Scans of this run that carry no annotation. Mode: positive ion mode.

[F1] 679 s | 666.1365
117.092 <0.45>,
313.201 <0.59>,
380.247 <0.33>,
389.257 <0.72>,
409.269 <0.39>,
409.766 <0.42>,
438.284 <0.50>,
438.790 <0.54>,
447.293 <1.00>,
467.310 <0.57>,
467.820 <0.41>,
496.336 <0.51>,
505.332 <0.56>,
554.372 <0.34>,
563.379 <0.47>,
621.424 <0.35>,
663.470 <0.57>

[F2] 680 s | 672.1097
621.422 <0.02>,
667.784 <0.07>,
668.125 <0.19>,
668.457 <0.86>,
668.793 <1.00>,
669.126 <0.38>,
669.455 <0.10>,
669.799 <0.04>,
672.113 <0.09>

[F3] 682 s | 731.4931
69.047 <0.05>,
337.102 <0.03>,
607.381 <0.06>,
663.457 <0.03>,
667.459 <0.07>,
667.790 <0.15>,
668.125 <0.03>,
668.461 <0.03>,
686.440 <0.17>,
687.443 <1.00>,
688.445 <0.24>,
689.456 <0.03>,
691.414 <0.04>

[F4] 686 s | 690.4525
119.959 <0.02>,
129.990 <0.05>,
330.848 <0.03>,
667.453 <0.45>,
667.786 <0.46>,
667.894 <0.03>,
668.122 <0.25>,
668.459 <0.16>,
668.795 <0.09>,
669.124 <0.04>,
686.459 <0.05>,
686.798 <0.44>,
687.021 <0.02>,
687.135 <1.00>,
687.468 <0.81>,
687.804 <0.32>,
688.139 <0.17>,
688.457 <0.03>

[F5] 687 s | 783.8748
337.109 <0.03>,
480.990 <0.03>,
667.455 <0.06>,
667.796 <0.05>,
764.191 <0.10>,
764.524 <0.12>,
764.873 <0.05>,
765.192 <0.07>,
765.505 <0.03>,
781.183 <0.03>,
782.196 <0.05>,
783.871 <1.00>

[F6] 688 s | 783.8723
218.921 <0.02>,
226.953 <0.03>,
667.459 <0.02>,
668.115 <0.02>,
764.183 <0.06>,
764.526 <0.12>,
764.866 <0.06>,
765.182 <0.03>,
781.192 <0.04>,
782.189 <0.04>,
783.874 <1.00>

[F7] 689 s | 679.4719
90.979 <0.10>,
99.083 <0.05>,
337.104 <0.23>,
338.110 <0.12>,
365.137 <0.46>,
366.143 <0.07>,
379.243 <0.08>,
380.248 <0.17>,
380.758 <0.06>,
389.249 <0.08>,
409.272 <0.08>,
438.288 <0.15>,
438.790 <0.18>,
447.302 <0.09>,
466.304 <0.11>,
467.309 <0.09>,
467.822 <0.08>,
495.324 <0.06>,
496.848 <0.09>,
505.334 <0.07>,
563.384 <0.09>,
661.449 <0.08>,
661.786 <0.08>,
676.786 <0.86>,
676.855 <0.07>,
677.120 <1.00>,
677.452 <0.70>,
677.784 <0.34>

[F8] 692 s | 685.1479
64.981 <0.29>,
117.093 <0.30>,
129.990 <0.45>,
157.104 <0.36>,
158.968 <0.35>,
226.955 <0.63>,
389.252 <0.36>,
437.289 <0.31>,
438.292 <0.32>,
438.791 <0.36>,
447.298 <0.32>,
496.337 <0.41>,
603.413 <0.29>,
667.451 <1.00>,
667.781 <0.68>,
668.125 <0.36>,
676.962 <0.33>

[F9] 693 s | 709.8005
216.924 <0.06>,
226.950 <0.06>,
365.142 <0.09>,
681.143 <0.04>,
686.468 <0.08>,
686.802 <0.82>,
687.134 <1.00>,
687.468 <0.49>,
687.804 <0.35>,
688.125 <0.08>,
688.485 <0.06>,
688.824 <0.05>,
706.481 <0.08>,
707.177 <0.09>,
707.440 <0.05>,
707.489 <0.07>,
708.170 <0.06>

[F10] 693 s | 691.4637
90.977 <0.02>,
129.987 <0.05>,
158.967 <0.02>,
216.927 <0.03>,
218.919 <0.03>,
226.952 <0.03>,
667.454 <0.05>,
667.793 <0.07>,
668.126 <0.03>,
668.461 <0.02>,
687.143 <0.07>,
687.474 <0.15>,
687.625 <0.02>,
687.803 <1.00>,
688.140 <0.81>,
688.261 <0.03>,
688.473 <0.43>,
688.808 <0.12>,
689.149 <0.03>,
691.462 <0.15>

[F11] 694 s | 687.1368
685.439 <0.01>,
687.136 <1.00>

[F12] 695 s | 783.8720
158.965 <0.02>,
216.926 <0.02>,
226.953 <0.02>,
265.962 <0.01>,
686.802 <0.03>,
687.149 <0.02>,
687.479 <0.01>,
764.185 <0.04>,
764.535 <0.02>,
765.200 <0.01>,
781.189 <0.02>,
782.179 <0.01>,
783.872 <1.00>

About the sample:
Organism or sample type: Homo sapiens
Mass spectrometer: maXis
Preparation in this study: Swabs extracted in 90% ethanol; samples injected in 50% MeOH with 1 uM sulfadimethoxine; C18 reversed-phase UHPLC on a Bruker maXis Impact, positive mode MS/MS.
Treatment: after probiotic supplement
Method: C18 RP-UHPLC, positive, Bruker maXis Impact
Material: rectal swab
Clinical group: pregnant
Project: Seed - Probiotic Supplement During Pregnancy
